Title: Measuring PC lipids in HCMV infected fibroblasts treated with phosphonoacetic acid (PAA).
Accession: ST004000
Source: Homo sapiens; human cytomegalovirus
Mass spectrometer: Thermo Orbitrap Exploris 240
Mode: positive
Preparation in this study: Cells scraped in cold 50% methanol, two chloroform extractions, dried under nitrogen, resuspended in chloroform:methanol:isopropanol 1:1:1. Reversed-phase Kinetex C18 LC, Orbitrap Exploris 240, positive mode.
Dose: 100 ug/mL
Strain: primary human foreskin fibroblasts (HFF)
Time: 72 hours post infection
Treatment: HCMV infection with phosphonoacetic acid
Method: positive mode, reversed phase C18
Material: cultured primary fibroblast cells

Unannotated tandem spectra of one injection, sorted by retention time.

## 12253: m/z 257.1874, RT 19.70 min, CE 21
above 70% of base peak:
257.187
below 10%:
100.962 195.013 196.006 240.021

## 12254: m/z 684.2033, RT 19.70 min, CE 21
above 70% of base peak:
684.203
30-70%:
429.089
10-30%:
341.019 355.070 359.028
below 10%:
72.032 122.830 149.046 152.877 221.084 225.043 281.053 404.815

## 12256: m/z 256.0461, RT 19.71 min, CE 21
above 70% of base peak:
256.046
30-70%:
194.009
10-30%:
125.107

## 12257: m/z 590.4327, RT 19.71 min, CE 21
above 70% of base peak:
102.128
10-30%:
99.112 103.977 113.042 382.857 590.432

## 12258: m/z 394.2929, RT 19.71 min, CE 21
above 70% of base peak:
209.117
30-70%:
61.056 72.896 150.026 244.091 394.296

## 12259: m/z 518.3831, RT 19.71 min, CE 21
above 70% of base peak:
128.107
30-70%:
112.979 228.784 294.027 508.030
10-30%:
208.266 334.330 431.148 454.232 512.393

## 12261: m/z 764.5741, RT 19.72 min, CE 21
above 70% of base peak:
102.128
30-70%:
764.574

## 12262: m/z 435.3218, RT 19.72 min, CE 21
above 70% of base peak:
435.326
30-70%:
82.078 98.984 112.978 131.982 339.313 371.088

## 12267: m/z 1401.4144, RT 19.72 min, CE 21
above 70% of base peak:
236.109 254.135 289.244 331.270 374.001 506.059 1167.461

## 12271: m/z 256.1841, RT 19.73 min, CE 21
above 70% of base peak:
256.184
below 10%:
125.107 194.009

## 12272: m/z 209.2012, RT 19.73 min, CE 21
above 70% of base peak:
209.201
below 10%:
149.023

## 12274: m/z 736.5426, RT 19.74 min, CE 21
above 70% of base peak:
736.543
10-30%:
607.389 663.454
below 10%:
91.873 109.928 129.128 252.283 275.268 284.145 412.328 495.268 551.330
